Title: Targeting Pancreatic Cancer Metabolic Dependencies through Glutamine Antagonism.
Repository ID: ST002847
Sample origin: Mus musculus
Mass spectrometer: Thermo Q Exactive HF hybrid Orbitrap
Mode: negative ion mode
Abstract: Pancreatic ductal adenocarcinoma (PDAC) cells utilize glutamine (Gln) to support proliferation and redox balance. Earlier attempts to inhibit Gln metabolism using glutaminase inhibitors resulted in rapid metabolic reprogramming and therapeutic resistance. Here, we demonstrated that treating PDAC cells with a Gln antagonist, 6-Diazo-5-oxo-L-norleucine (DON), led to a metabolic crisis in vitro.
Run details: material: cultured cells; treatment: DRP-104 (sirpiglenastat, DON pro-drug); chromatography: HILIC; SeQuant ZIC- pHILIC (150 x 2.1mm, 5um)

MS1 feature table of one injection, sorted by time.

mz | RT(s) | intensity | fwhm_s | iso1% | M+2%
77.9829 | 691 | 4.6e4 | 9 | - | -
143.0446 | 691 | 3.4e4 | 15 | - | -
632.2015 | 691 | 3.4e4 | 19 | - | -
377.0005 | 691 | 3.3e4 | 13 | - | -
210.0874 | 691 | 3.3e4 | 16 | - | -
228.0978 | 691 | 3.2e4 | 13 | - | -
121.8931 | 691 | 3.1e4 | 11 | - | -
115.0386 | 691 | 2.6e4 | 38 | - | -
77.9713 | 693 | 7.6e4 | 5 | - | -
475.0527 | 693 | 6.0e4 | 14 | - | -
77.9679 | 693 | 4.3e4 | 9 | - | -
109.0396 | 693 | 4.1e4 | 16 | - | -
78.0055 | 693 | 4.0e4 | 12 | - | -
636.1424 | 693 | 2.6e4 | 9 | - | -
288.0647 | 694 | 1.6e5 | 13 | 14 | -
152.5331 | 694 | 1.3e5 | 12 | 16 | -
292.0576 | 694 | 9.7e4 | 13 | - | -
121.8717 | 694 | 8.5e4 | 5 | - | -
77.9725 | 694 | 7.8e4 | 8 | - | -
121.8505 | 694 | 6.2e4 | 6 | - | -
431.2489 | 694 | 5.8e4 | 6 | - | -
121.8295 | 694 | 4.1e4 | 8 | - | -
167.0565 | 694 | 3.7e4 | 23 | - | -
121.8944 | 694 | 3.2e4 | 17 | - | -
199.1693 | 694 | 3.0e4 | 36 | - | -
299.0240 | 694 | 2.9e4 | 14 | - | -
374.0684 | 694 | 2.7e4 | 15 | - | -
325.1843 | 694 | 2.7e4 | 12 | - | -
121.8259 | 695 | 8.8e4 | 5 | - | -
77.9944 | 695 | 7.7e4 | 9 | - | -
77.9830 | 695 | 5.6e4 | 5 | - | -
116.0704 | 695 | 4.2e4 | 20 | - | -
578.0849 | 695 | 3.9e4 | 12 | - | -
137.1031 | 695 | 3.4e4 | 8 | - | -
115.0389 | 695 | 2.9e4 | 34 | - | -
600.0674 | 695 | 2.9e4 | 11 | - | -
341.1076 | 695 | 2.7e4 | 23 | - | -
177.0326 | 695 | 2.7e4 | 12 | - | -
121.8488 | 697 | 1.0e5 | 29 | - | -
154.0612 | 697 | 8.0e4 | 11 | - | -
125.0050 | 697 | 7.1e4 | 9 | - | -
140.0703 | 697 | 4.3e4 | 37 | - | -
302.0988 | 697 | 4.0e4 | 12 | - | -
114.0550 | 697 | 3.8e4 | 32 | - | -
304.8131 | 697 | 3.6e4 | 16 | - | -
272.9986 | 697 | 3.4e4 | 17 | - | -
307.3469 | 697 | 3.4e4 | 16 | - | -
113.0232 | 697 | 2.9e4 | 8 | - | -
249.0211 | 698 | 1.1e5 | 12 | - | -
121.8705 | 698 | 8.1e4 | 17 | - | -
145.0495 | 698 | 3.8e4 | 31 | - | -
93.0331 | 698 | 3.2e4 | 20 | - | -
125.0035 | 698 | 3.0e4 | 21 | - | -
191.0548 | 698 | 3.0e4 | 18 | - | -
286.9769 | 698 | 2.9e4 | 13 | - | -
163.9987 | 698 | 2.8e4 | 9 | - | -
297.9717 | 699 | 1.1e5 | 13 | - | -
305.9756 | 699 | 9.2e4 | 8 | - | -
212.8337 | 699 | 8.7e4 | 204 | - | -
466.1218 | 699 | 3.4e4 | 13 | - | -
417.9990 | 699 | 3.2e4 | 11 | - | -
77.9681 | 699 | 3.0e4 | 15 | - | -
146.0757 | 701 | 1.4e5 | 7 | - | -
121.8487 | 701 | 8.6e4 | 9 | - | -
77.9941 | 701 | 6.6e4 | 12 | - | -
375.9486 | 701 | 6.0e4 | 13 | - | -
161.0554 | 701 | 4.7e4 | 12 | - | -
157.0495 | 701 | 4.2e4 | 50 | - | -
143.0341 | 701 | 3.5e4 | 39 | - | -
285.1333 | 701 | 3.3e4 | 74 | - | -
167.0566 | 701 | 2.8e4 | 21 | - | -
163.9989 | 701 | 2.8e4 | 5 | - | -
131.0448 | 702 | 1.3e5 | 14 | - | -
94.9956 | 702 | 9.3e4 | 20 | - | -
77.9715 | 702 | 8.0e4 | 15 | - | -
77.9949 | 702 | 7.3e4 | 12 | - | -
221.7994 | 702 | 6.6e4 | 96 | - | -
91.0048 | 702 | 4.1e4 | 20 | - | -
152.5337 | 702 | 2.7e4 | 9 | - | -
214.8317 | 703 | 9.2e4 | 233 | - | -
335.0936 | 703 | 8.2e4 | 21 | - | -
102.0359 | 703 | 4.9e4 | 5 | - | -
165.9783 | 703 | 4.7e4 | 47 | - | -
114.9002 | 703 | 3.6e4 | 58 | - | -
148.0492 | 705 | 1.4e5 | 5 | - | -
123.9801 | 705 | 1.3e5 | 8 | - | -
136.8615 | 705 | 5.1e4 | 15 | - | -
185.0808 | 705 | 3.9e4 | 114 | - | -
114.9006 | 705 | 3.7e4 | 19 | - | -
239.1391 | 705 | 3.7e4 | 133 | - | -
315.0232 | 706 | 6.1e4 | 9 | - | -
182.0444 | 706 | 4.5e4 | 15 | - | -
82.9528 | 706 | 3.9e4 | 29 | - | -
91.0369 | 706 | 3.6e4 | 11 | - | -
204.0501 | 706 | 3.0e4 | 12 | - | -
225.9983 | 706 | 3.0e4 | 15 | - | -
139.0057 | 707 | 1.5e5 | 40 | - | -
193.0344 | 707 | 1.0e5 | 15 | - | -
295.0926 | 707 | 8.2e4 | 19 | - | -
130.0860 | 707 | 5.2e4 | 13 | - | -
78.0059 | 707 | 4.8e4 | 11 | - | -
669.2000 | 707 | 3.9e4 | 9 | - | -
182.0452 | 707 | 3.7e4 | 18 | - | -
157.0496 | 707 | 3.5e4 | 17 | - | -
335.0737 | 707 | 3.1e4 | 13 | - | -
156.0653 | 707 | 2.8e4 | 7 | - | -
112.9842 | 707 | 2.7e4 | 56 | - | -
121.8496 | 709 | 1.5e5 | 15 | - | -
77.9955 | 709 | 7.8e4 | 10 | - | -
146.4631 | 709 | 7.2e4 | 8 | - | -
443.1391 | 709 | 7.1e4 | 14 | - | -
145.6280 | 709 | 6.9e4 | 8 | - | -
265.1467 | 709 | 5.2e4 | 26 | - | -
359.0430 | 709 | 5.0e4 | 8 | - | -
121.8936 | 709 | 4.6e4 | 20 | - | -
311.1674 | 709 | 4.3e4 | 27 | - | -
238.1073 | 709 | 3.6e4 | 64 | - | -
425.1285 | 709 | 3.5e4 | 14 | - | -
468.1271 | 709 | 3.5e4 | 12 | - | -
316.1138 | 709 | 3.1e4 | 15 | - | -
78.9655 | 709 | 3.0e4 | 12 | - | -
397.9867 | 709 | 2.7e4 | 13 | - | -
337.0615 | 710 | 1.7e5 | 11 | 12 | -
200.0552 | 710 | 1.7e5 | 15 | - | -
102.0736 | 710 | 1.6e5 | 18 | - | -
152.0243 | 710 | 1.5e5 | 11 | - | -
77.9728 | 710 | 1.2e5 | 6 | - | -
77.9837 | 710 | 8.7e4 | 13 | - | -
304.1136 | 710 | 8.0e4 | 12 | - | -
121.8730 | 710 | 6.3e4 | 16 | - | -
77.9606 | 710 | 5.2e4 | 32 | - | -
195.0290 | 710 | 5.1e4 | 14 | - | -
145.6618 | 710 | 4.9e4 | 10 | - | -
91.0050 | 710 | 4.8e4 | 39 | - | -
142.0247 | 710 | 4.7e4 | 7 | - | -
146.4290 | 710 | 4.6e4 | 10 | - | -
331.0534 | 710 | 4.5e4 | 11 | - | -
339.1983 | 710 | 4.2e4 | 15 | - | -
307.0731 | 710 | 4.2e4 | 10 | - | -
205.0707 | 710 | 3.1e4 | 28 | - | -
327.9965 | 710 | 3.0e4 | 7 | - | -
121.8625 | 710 | 2.8e4 | 15 | - | -
77.9946 | 712 | 1.2e5 | 16 | - | -
321.0931 | 712 | 1.1e5 | 11 | - | -
487.3935 | 712 | 7.9e4 | 18 | - | -
357.1322 | 712 | 7.4e4 | 12 | - | -
151.0556 | 712 | 5.7e4 | 13 | - | -
77.9731 | 712 | 5.7e4 | 6 | - | -
78.0063 | 712 | 5.6e4 | 16 | - | -
248.0222 | 712 | 5.3e4 | 11 | - | -
145.0612 | 712 | 5.1e4 | 11 | - | -
121.8252 | 712 | 5.0e4 | 6 | - | -
129.0177 | 712 | 4.9e4 | 13 | - | -
121.8042 | 712 | 4.2e4 | 14 | - | -
300.1194 | 712 | 3.8e4 | 8 | - | -
121.8205 | 712 | 3.4e4 | 11 | - | -
103.0516 | 712 | 3.4e4 | 10 | - | -
211.0000 | 712 | 3.2e4 | 14 | - | -
487.5707 | 712 | 3.2e4 | 12 | - | -
77.9867 | 712 | 3.1e4 | 18 | - | -
77.9970 | 712 | 3.0e4 | 11 | - | -
171.0052 | 712 | 3.0e4 | 17 | - | -
121.8707 | 713 | 1.4e5 | 11 | - | -
77.9942 | 713 | 1.1e5 | 6 | - | -
121.8267 | 713 | 1.1e5 | 19 | - | -
77.9718 | 713 | 1.1e5 | 6 | - | -
337.0763 | 713 | 1.1e5 | 15 | 17 | -
147.0795 | 713 | 9.8e4 | 14 | - | -
188.9615 | 713 | 8.6e4 | 10 | - | -
94.9956 | 713 | 8.6e4 | 7 | - | -
329.1106 | 713 | 6.9e4 | 10 | - | -
151.0546 | 713 | 6.8e4 | 13 | - | -
265.0819 | 713 | 6.6e4 | 11 | - | -
77.9603 | 713 | 5.0e4 | 6 | - | -
280.0194 | 713 | 4.6e4 | 10 | - | -
129.0307 | 713 | 4.3e4 | 15 | - | -
266.9386 | 713 | 4.1e4 | 11 | - | -
247.0924 | 713 | 3.4e4 | 13 | - | -
78.0002 | 713 | 3.3e4 | 10 | - | -
848.5971 | 713 | 3.1e4 | 10 | - | -
281.9830 | 713 | 2.9e4 | 10 | - | -
77.9889 | 713 | 2.6e4 | 10 | - | -
151.0616 | 715 | 1.0e5 | 15 | - | -
77.9830 | 715 | 7.9e4 | 11 | - | -
188.0665 | 715 | 5.3e4 | 10 | - | -
140.0704 | 715 | 4.4e4 | 14 | - | -
121.8607 | 715 | 3.8e4 | 17 | - | -
149.0455 | 715 | 3.3e4 | 10 | - | -
194.8674 | 715 | 3.2e4 | 29 | - | -
498.1445 | 715 | 2.6e4 | 9 | - | -
121.8273 | 716 | 1.1e5 | 6 | - | -
77.9954 | 716 | 1.1e5 | 13 | - | -
77.9725 | 716 | 8.6e4 | 7 | - | -
77.9892 | 716 | 3.7e4 | 17 | - | -
121.8055 | 716 | 3.5e4 | 6 | - | -
121.8716 | 717 | 1.0e5 | 10 | - | -
152.0928 | 717 | 9.9e4 | 18 | - | -
152.0254 | 717 | 8.7e4 | 7 | - | -
94.9630 | 717 | 8.6e4 | 8 | - | -
78.9454 | 717 | 6.2e4 | 6 | - | -
